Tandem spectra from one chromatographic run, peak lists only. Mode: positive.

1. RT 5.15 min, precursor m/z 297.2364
(279.2325, 999) | (207.1388, 476) | (295.2303, 472) | (297.2331, 446) | (277.2110, 403) | (113.0577, 382) | (195.1325, 347) | (237.1435, 300) | (195.1147, 296) | (207.1659, 283) | (240.1147, 270) | (99.0401, 257) | (151.1059, 257) | (97.0979, 249) | (233.1802, 249) | (163.0484, 240) | (152.1046, 232) | (262.2114, 232) | (180.1107, 223) | (139.0475, 219) | (105.0376, 210) | (280.2002, 210) | (280.2325, 210) | (251.2346, 206) | (261.1859, 206) | (161.1382, 197) | (143.0904, 189) | (181.0463, 189) | (201.1085, 189) | (262.8915, 176) | (279.1801, 176) | (163.0698, 167) | (281.2301, 163) | (153.1126, 159) | (189.1526, 159) | (257.2017, 159)

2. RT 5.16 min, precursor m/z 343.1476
(163.0739, 999) | (341.1909, 113) | (105.0353, 108) | (106.0369, 64) | (269.1117, 56) | (164.0792, 48) | (151.1109, 48) | (187.0741, 39) | (249.0953, 37) | (249.0640, 37) | (341.0973, 35) | (305.1834, 34) | (341.1225, 34) | (309.2242, 30) | (307.1679, 28) | (277.1717, 28) | (325.1690, 28) | (325.2371, 27) | (243.1314, 26) | (275.0548, 23) | (323.1860, 23) | (209.1213, 23) | (327.3894, 21)

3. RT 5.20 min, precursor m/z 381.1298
(381.1257, 999) | (379.0943, 109) | (149.0673, 82) | (243.0921, 81) | (177.0534, 80) | (288.1672, 80) | (94.0606, 78) | (121.1054, 75) | (364.2241, 75) | (117.0631, 71) | (185.1137, 71) | (379.2512, 69) | (347.1429, 68) | (220.0971, 66) | (311.1202, 63) | (325.2059, 60) | (183.1026, 59) | (334.2825, 59) | (321.1752, 56) | (259.0921, 55) | (379.2041, 53) | (299.1608, 48) | (95.0903, 47) | (209.0939, 47) | (323.1768, 46) | (146.9774, 45) | (158.9939, 41) | (251.1570, 35) | (251.9211, 31) | (345.1920, 31) | (365.2361, 31) | (343.2550, 29) | (194.1268, 28) | (345.1505, 28) | (377.9100, 24)

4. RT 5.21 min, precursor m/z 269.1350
(269.1370, 999) | (267.1492, 152) | (229.2148, 101) | (188.2242, 82) | (233.1837, 73) | (220.1138, 71) | (251.2035, 63) | (205.1958, 61) | (186.1453, 59) | (250.1460, 56) | (253.2093, 40) | (267.1150, 40) | (249.2348, 37) | (234.1571, 28) | (267.0417, 21)

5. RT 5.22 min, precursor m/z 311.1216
(311.1245, 999) | (295.2273, 482) | (291.1834, 242) | (292.1955, 161) | (309.2058, 161) | (189.1079, 150) | (293.2075, 148) | (169.1675, 146) | (137.0492, 118) | (107.0795, 113) | (257.1608, 111) | (167.1436, 107) | (239.1875, 107) | (207.1376, 100) | (294.1556, 94) | (207.1110, 92) | (149.0523, 89) | (275.1819, 89) | (171.1019, 87) | (257.1933, 87) | (267.0869, 87) | (249.1384, 81) | (163.1161, 76) | (180.0338, 76) | (277.2262, 63) | (309.1736, 50) | (210.1583, 48) | (173.1365, 37) | (288.0875, 30)

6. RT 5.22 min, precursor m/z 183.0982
(165.0963, 999) | (167.1047, 869) | (109.0760, 550) | (95.0807, 536) | (142.1571, 217)

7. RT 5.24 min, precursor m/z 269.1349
(269.1345, 999) | (267.1625, 125) | (253.1710, 103) | (87.0485, 96) | (212.0435, 80) | (225.1061, 67) | (226.1566, 64) | (267.1154, 61) | (145.0656, 58) | (223.1240, 56) | (204.1698, 55) | (253.2212, 34) | (90.9143, 29) | (111.0547, 29)

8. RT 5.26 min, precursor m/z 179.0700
(121.0286, 999) | (165.0499, 496) | (109.0233, 468) | (105.0352, 363)

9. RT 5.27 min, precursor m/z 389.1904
(369.2335, 999) | (215.0920, 952) | (343.1157, 846) | (105.0623, 834) | (163.0781, 822) | (242.1385, 811) | (263.2267, 787) | (207.1086, 728) | (197.0820, 705) | (299.1284, 670) | (387.2686, 670) | (273.0201, 646) | (173.0905, 634) | (271.1491, 634) | (257.1103, 623) | (282.9830, 611) | (93.0689, 599) | (207.0431, 599) | (289.1118, 599) | (387.1400, 599) | (111.0813, 587) | (295.0473, 587) | (369.1902, 587) | (171.0944, 576) | (227.1246, 576) | (312.1910, 576) | (359.1419, 564) | (369.2650, 564) | (272.0348, 552) | (277.0335, 505) | (211.1500, 493) | (302.1351, 482) | (190.9531, 458) | (228.1364, 446) | (355.1499, 446) | (215.0635, 435)

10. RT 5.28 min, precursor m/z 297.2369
(279.2299, 999) | (105.0389, 464) | (277.2124, 409) | (295.2243, 406) | (297.2354, 375) | (163.0774, 334) | (147.1103, 254) | (175.0941, 227) | (177.0972, 227) | (135.1164, 220) | (233.2226, 215) | (97.1085, 210) | (179.1354, 196) | (143.0987, 189) | (278.1936, 189) | (261.1985, 186) | (281.2044, 179) | (151.0897, 177) | (105.0681, 172) | (197.0965, 169) | (125.1015, 162) | (180.9973, 155) | (165.1043, 152) | (138.1270, 148) | (261.2210, 148) | (167.1465, 143) | (280.2441, 143) | (183.1234, 140) | (257.2427, 138) | (128.1151, 135) | (280.2169, 135) | (139.0740, 133) | (187.1198, 133) | (234.2132, 133) | (141.0860, 131) | (180.1519, 131)

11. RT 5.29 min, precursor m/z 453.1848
(453.1880, 999) | (233.0760, 121) | (451.2705, 120) | (435.3159, 88) | (269.1369, 80) | (245.1353, 75) | (195.0979, 73) | (187.1425, 72) | (101.0726, 71) | (233.1561, 71) | (416.2594, 71) | (334.1995, 69) | (321.0595, 67) | (415.3104, 67) | (161.0421, 65) | (370.2022, 65) | (417.3234, 65) | (203.1179, 61) | (181.0855, 57) | (270.1139, 56) | (357.2843, 55) | (414.2336, 54) | (109.0964, 51) | (292.1916, 51) | (435.2813, 51) | (450.9942, 51) | (155.0838, 50) | (305.2043, 50) | (451.1905, 50) | (249.1348, 49) | (254.1094, 47) | (229.1406, 46) | (275.1605, 46) | (393.1975, 46) | (402.1880, 46) | (207.1384, 44)

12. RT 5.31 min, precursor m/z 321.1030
(321.1065, 999) | (207.0693, 213) | (319.3049, 189) | (319.2315, 131) | (203.0860, 115) | (172.1168, 113) | (173.0724, 96) | (161.0952, 95) | (165.0829, 93) | (292.2208, 89) | (153.0544, 88) | (223.1512, 83) | (82.9305, 81) | (124.1248, 81) | (250.0272, 81) | (287.0644, 81) | (319.1847, 77) | (182.0705, 76) | (263.0761, 76) | (299.0528, 76) | (166.1212, 69) | (301.2613, 69) | (280.1399, 57) | (300.1672, 53) | (193.0122, 31) | (262.0072, 31) | (294.0382, 31)

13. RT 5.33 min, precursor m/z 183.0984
(150.0382, 999) | (137.1387, 685) | (157.0116, 571) | (167.1155, 533) | (137.1207, 514) | (82.0692, 476) | (165.0809, 371) | (177.9807, 352)

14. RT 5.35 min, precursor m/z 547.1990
(337.1038, 999) | (338.1066, 204) | (233.0757, 148) | (545.3301, 91) | (339.1107, 62) | (234.0844, 53) | (335.2187, 45) | (261.1084, 40) | (545.2959, 35) | (338.0366, 30) | (529.3073, 29) | (279.1563, 27) | (545.3884, 26) | (262.1032, 25) | (279.0914, 24) | (376.2227, 23) | (335.1743, 22) | (389.2714, 22) | (207.1477, 21)

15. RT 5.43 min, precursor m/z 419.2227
(271.0806, 999) | (215.0191, 852) | (187.0231, 809) | (149.0589, 536) | (169.0098, 480) | (141.0139, 245) | (243.0871, 159) | (299.1554, 147) | (345.1353, 143) | (360.1342, 143) | (299.1362, 128) | (123.0080, 116) | (300.1341, 111) | (272.0645, 109) | (327.1294, 108) | (159.0392, 105) | (225.0737, 103) | (151.0630, 100) | (295.2267, 99) | (226.0785, 95) | (401.2184, 92) | (197.0820, 89) | (177.1651, 84) | (160.0351, 82) | (215.9895, 78) | (205.0310, 72) | (359.1496, 64) | (151.0015, 61) | (251.0396, 61) | (295.1978, 60) | (417.1706, 60) | (255.9888, 57) | (417.2768, 57) | (214.9517, 56) | (317.3374, 56) | (216.0200, 55)

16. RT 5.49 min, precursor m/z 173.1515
(173.1509, 999) | (117.0933, 117)

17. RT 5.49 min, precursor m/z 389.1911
(389.1858, 999) | (233.0762, 648) | (371.2446, 176) | (234.0773, 143) | (227.1219, 123) | (201.1452, 121) | (245.1311, 109) | (273.0965, 81) | (237.1108, 79) | (279.1629, 74) | (352.0983, 67) | (277.1954, 62) | (235.1304, 59) | (195.1063, 56) | (387.2090, 52) | (233.0090, 50) | (261.1058, 49) | (149.0611, 47) | (313.2391, 46) | (387.1467, 45) | (243.2000, 41) | (385.0516, 35) | (301.1040, 30) | (372.2451, 29) | (373.1431, 22) | (233.9499, 20) | (288.2993, 20)

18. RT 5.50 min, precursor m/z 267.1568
(267.1554, 999) | (249.1546, 173) | (221.1473, 91) | (157.0173, 83) | (169.0133, 76) | (265.1254, 54)

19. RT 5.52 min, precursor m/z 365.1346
(363.1121, 999) | (363.2535, 986) | (329.2086, 973) | (363.2237, 960) | (175.1051, 815) | (251.1814, 776) | (307.2173, 736) | (339.2329, 709) | (105.0388, 697) | (215.1245, 683) | (283.1489, 683) | (349.2205, 683) | (349.2696, 683) | (191.0841, 670) | (293.2119, 670) | (347.2157, 657) | (185.1171, 644) | (231.1235, 644) | (149.1385, 618) | (182.1625, 578) | (353.1385, 565) | (125.0939, 539) | (267.1476, 526) | (101.0579, 500) | (199.1180, 486) | (197.0136, 473) | (347.1687, 473) | (361.1791, 460) | (194.2434, 434) | (215.0328, 408) | (343.0332, 408) | (261.1337, 355) | (244.2313, 263) | (255.7723, 237)

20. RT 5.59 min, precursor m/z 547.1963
(337.1010, 999) | (338.1042, 327) | (233.0752, 132) | (545.3356, 73) | (339.1004, 52) | (545.2768, 34) | (233.0381, 32) | (338.0229, 32) | (234.0923, 31) | (403.2351, 27) | (339.2435, 27) | (301.1425, 24) | (432.2807, 24) | (244.1395, 24) | (545.1744, 23) | (369.2477, 22) | (283.1505, 22) | (547.2018, 22) | (263.0583, 21) | (336.9839, 20)

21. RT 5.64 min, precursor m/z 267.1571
(249.1587, 999) | (234.0949, 812) | (231.1744, 799) | (191.1686, 711) | (231.2028, 674) | (265.1229, 662) | (251.1869, 599) | (169.1122, 562) | (167.0906, 425) | (249.1988, 200)

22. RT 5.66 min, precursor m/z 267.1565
(249.1425, 999) | (205.1905, 799) | (123.0842, 761) | (161.1150, 724) | (187.1080, 687) | (265.1795, 687) | (141.0805, 662) | (233.1841, 662) | (189.1693, 649) | (199.0997, 625) | (251.1984, 625) | (265.1346, 574) | (250.1100, 549) | (123.1223, 512) | (201.0916, 500) | (249.0978, 487) | (152.0538, 462) | (233.1449, 450) | (250.1403, 437) | (215.0867, 412) | (210.0967, 250) | (252.8461, 225) | (209.2344, 212)

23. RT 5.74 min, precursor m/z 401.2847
(401.2875, 999) | (399.3018, 257) | (233.0729, 66) | (146.0374, 53) | (307.2501, 45) | (399.2407, 43) | (196.9596, 42) | (285.0443, 41) | (362.1830, 40) | (105.0333, 38) | (163.0504, 38) | (368.2970, 37) | (215.0239, 36) | (382.2641, 35) | (163.0756, 34) | (345.1236, 33) | (271.0696, 32) | (221.0803, 30) | (289.0765, 30) | (317.1723, 30) | (385.2714, 27) | (97.0633, 26) | (145.0905, 26) | (141.1163, 25) | (354.1922, 25) | (341.1314, 25) | (114.1324, 24) | (399.1750, 23) | (149.0606, 20) | (198.0018, 17) | (179.0087, 17) | (217.9818, 16) | (186.1329, 10)

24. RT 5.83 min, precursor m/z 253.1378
(253.1366, 999) | (237.2172, 145) | (153.1356, 122) | (127.1235, 111) | (175.1482, 91) | (197.0167, 82) | (193.1602, 81) | (219.2122, 81) | (129.0904, 71) | (193.1802, 71) | (163.1434, 65) | (163.1247, 64) | (95.0883, 58) | (89.8946, 57) | (236.1674, 37) | (219.8272, 26)

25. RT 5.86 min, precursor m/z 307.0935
(307.0890, 999) | (163.0710, 123) | (290.1829, 46) | (151.0935, 44) | (291.2015, 43) | (143.1046, 37) | (209.1490, 34) | (251.2278, 34) | (264.0737, 34) | (165.0915, 33) | (269.0909, 29) | (209.1164, 26) | (291.1228, 26) | (215.0259, 25) | (305.2098, 23) | (179.1099, 23) | (105.0071, 22) | (242.1884, 21) | (106.0432, 17) | (149.0592, 17) | (283.0338, 17) | (221.1353, 15) | (188.8396, 9)

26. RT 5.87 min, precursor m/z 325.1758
(156.9879, 999) | (269.1254, 667) | (325.1738, 605) | (138.9799, 503) | (213.0423, 438) | (214.0561, 332) | (211.0850, 310) | (235.2039, 281) | (307.2508, 233) | (151.1525, 222) | (307.1994, 222) | (323.2006, 215) | (269.0936, 190) | (197.0030, 182) | (285.0644, 175) | (323.1617, 175) | (171.1390, 168) | (137.0035, 153) | (289.2140, 150) | (157.9890, 146) | (176.1154, 146) | (247.2469, 146) | (269.0404, 124) | (163.0717, 120) | (251.1682, 117) | (289.2661, 117) | (212.0823, 80) | (239.8162, 66) | (213.1354, 55)

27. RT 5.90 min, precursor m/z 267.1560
(267.1555, 999) | (130.1217, 110) | (115.0447, 91) | (93.0696, 89) | (239.1455, 77) | (175.0332, 76) | (249.1434, 76) | (98.9630, 74) | (105.0368, 74) | (157.0122, 68) | (249.1714, 59) | (209.0773, 52) | (175.1478, 24)

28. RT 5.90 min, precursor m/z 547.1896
(337.1045, 999) | (338.1001, 253) | (337.0650, 202) | (545.3428, 181) | (337.1905, 144) | (233.0732, 137) | (261.1071, 96) | (339.1064, 57) | (188.1024, 51) | (545.2527, 51) | (151.0361, 47) | (431.2717, 45) | (167.0728, 44) | (259.1269, 44) | (171.0658, 41) | (545.1754, 39) | (545.2851, 39) | (263.1322, 37) | (511.2939, 37) | (338.0281, 37) | (299.0652, 36) | (113.1363, 36) | (531.3560, 36) | (177.1130, 35) | (282.1733, 34) | (293.1339, 33) | (428.0963, 33) | (452.2404, 33) | (302.1315, 31) | (304.1305, 31) | (242.1060, 30) | (371.1246, 30) | (147.1132, 29) | (149.0351, 29) | (210.1062, 29) | (250.0867, 29)

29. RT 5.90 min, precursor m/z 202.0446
(202.0480, 999) | (179.0056, 179) | (113.0852, 176) | (165.1554, 125) | (127.1022, 64)

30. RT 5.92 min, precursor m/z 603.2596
(261.1087, 999) | (365.1322, 932) | (366.1353, 159) | (262.1120, 132) | (261.0496, 47) | (259.0926, 43) | (365.0437, 31) | (367.1392, 27)

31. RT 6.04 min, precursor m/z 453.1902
(453.1891, 999) | (331.1512, 115) | (105.0380, 28) | (225.1856, 27) | (179.0045, 24) | (279.2235, 24) | (291.0983, 23) | (434.3200, 21) | (332.1629, 20) | (435.3001, 20) | (133.0876, 20) | (295.1922, 20) | (180.9903, 19) | (307.1542, 19) | (215.1997, 19) | (332.1315, 19) | (437.3575, 19) | (450.2935, 19) | (203.1126, 18) | (234.0369, 18) | (331.0919, 17) | (323.0889, 17) | (327.2042, 16) | (451.3147, 16) | (161.1342, 16) | (299.1425, 16) | (267.0606, 15) | (237.1048, 14) | (332.1038, 14) | (418.0456, 14) | (247.0893, 13) | (317.1905, 13) | (447.4814, 13) | (255.2191, 12) | (322.9851, 11) | (203.0623, 10)

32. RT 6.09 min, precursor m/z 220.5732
(105.0317, 999) | (163.0689, 900) | (215.0199, 133) | (216.0166, 78)

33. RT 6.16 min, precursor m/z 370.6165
(163.0762, 999) | (105.0334, 370) | (368.1229, 219) | (293.0496, 88) | (106.0122, 77) | (163.0447, 71) | (106.0279, 69) | (164.0800, 68) | (309.1017, 65) | (197.9573, 60) | (99.0815, 58) | (100.9725, 57) | (316.9678, 55) | (351.3018, 54) | (368.0766, 54) | (139.1142, 53) | (233.0786, 52) | (172.0364, 50) | (253.1452, 47) | (251.2025, 43) | (194.9592, 42) | (305.2506, 42) | (164.0546, 41) | (354.3423, 40) | (258.0974, 38) | (311.0538, 36) | (312.0545, 31)

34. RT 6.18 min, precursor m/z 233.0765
(233.0751, 999) | (197.0125, 473) | (106.0385, 302) | (215.0200, 260) | (105.0345, 228) | (214.9934, 228) | (163.0709, 169) | (160.9942, 146) | (105.0187, 144) | (180.0005, 91) | (196.9751, 89) | (164.0841, 80) | (161.9865, 70) | (216.0125, 63) | (160.9602, 57) | (229.1191, 55) | (205.1621, 51) | (216.0344, 51) | (231.0889, 51) | (197.2379, 23)

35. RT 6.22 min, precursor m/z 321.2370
(321.2389, 999) | (305.1918, 45) | (263.2422, 45) | (281.2104, 37) | (199.1626, 31) | (245.1661, 29) | (165.1694, 28) | (266.1491, 25) | (303.2173, 24) | (291.2707, 22) | (304.2030, 21) | (319.2330, 20) | (130.0554, 14) | (145.0807, 12) | (159.1023, 12) | (150.0667, 12) | (299.7120, 10)

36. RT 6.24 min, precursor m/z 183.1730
(183.1695, 999) | (95.0880, 899) | (109.0985, 696) | (85.0992, 500) | (123.1225, 403) | (95.0503, 225) | (110.0951, 222) | (109.0790, 175) | (113.1247, 175) | (165.0861, 162) | (98.1088, 156) | (165.1534, 153) | (91.0449, 137) | (97.9955, 131) | (166.0949, 125) | (111.8694, 59)

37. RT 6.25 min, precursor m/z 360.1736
(163.0737, 999) | (179.0694, 334) | (105.0322, 165) | (164.0773, 105) | (343.1632, 37) | (121.0255, 27) | (239.1263, 24) | (180.0679, 23) | (179.0234, 22)

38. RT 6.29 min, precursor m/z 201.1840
(201.1818, 999) | (103.0789, 190) | (102.0662, 129) | (101.0757, 31) | (101.0581, 25)

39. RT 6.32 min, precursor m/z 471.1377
(471.1357, 999) | (261.1115, 140) | (89.0587, 74) | (105.0314, 59) | (210.1203, 54) | (291.2345, 50) | (121.0667, 49) | (285.0458, 46) | (262.1129, 38) | (221.1479, 37) | (411.2491, 37) | (309.1958, 36) | (409.2423, 36) | (381.1829, 35) | (469.3004, 35) | (251.1306, 33) | (297.2068, 33) | (119.0471, 33) | (177.1572, 33) | (165.0855, 31) | (260.1113, 31) | (455.3534, 31) | (235.0680, 31) | (327.1050, 30) | (363.1236, 30) | (178.1211, 29) | (155.1069, 29) | (253.1605, 29) | (279.0450, 27) | (251.0406, 26) | (312.1644, 26) | (464.3000, 26) | (233.0712, 26) | (437.3654, 25) | (397.2442, 25) | (221.0642, 24)

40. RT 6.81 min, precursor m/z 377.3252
(195.1197, 999) | (133.0833, 277) | (89.0588, 164) | (177.1120, 100) | (196.1240, 100) | (183.2114, 75) | (134.0875, 58) | (195.0741, 46) | (127.1506, 45) | (141.1653, 37) | (85.0851, 34) | (151.0907, 32) | (159.0979, 32) | (178.1100, 31) | (184.2079, 28) | (198.0878, 28) | (323.2093, 27) | (111.1057, 26) | (190.9653, 26) | (272.2767, 25) | (271.2544, 25) | (343.2314, 24) | (197.1370, 23) | (95.0842, 22) | (99.0836, 22) | (263.2340, 21) | (277.2150, 21) | (113.1343, 21) | (177.0723, 20)

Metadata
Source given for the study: environmental samples
Mass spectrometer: maXis
Method: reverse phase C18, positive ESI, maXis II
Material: soil swab near human cadaver
Treatment: cadaver decomposition
Setting: temperate forest facility
Study: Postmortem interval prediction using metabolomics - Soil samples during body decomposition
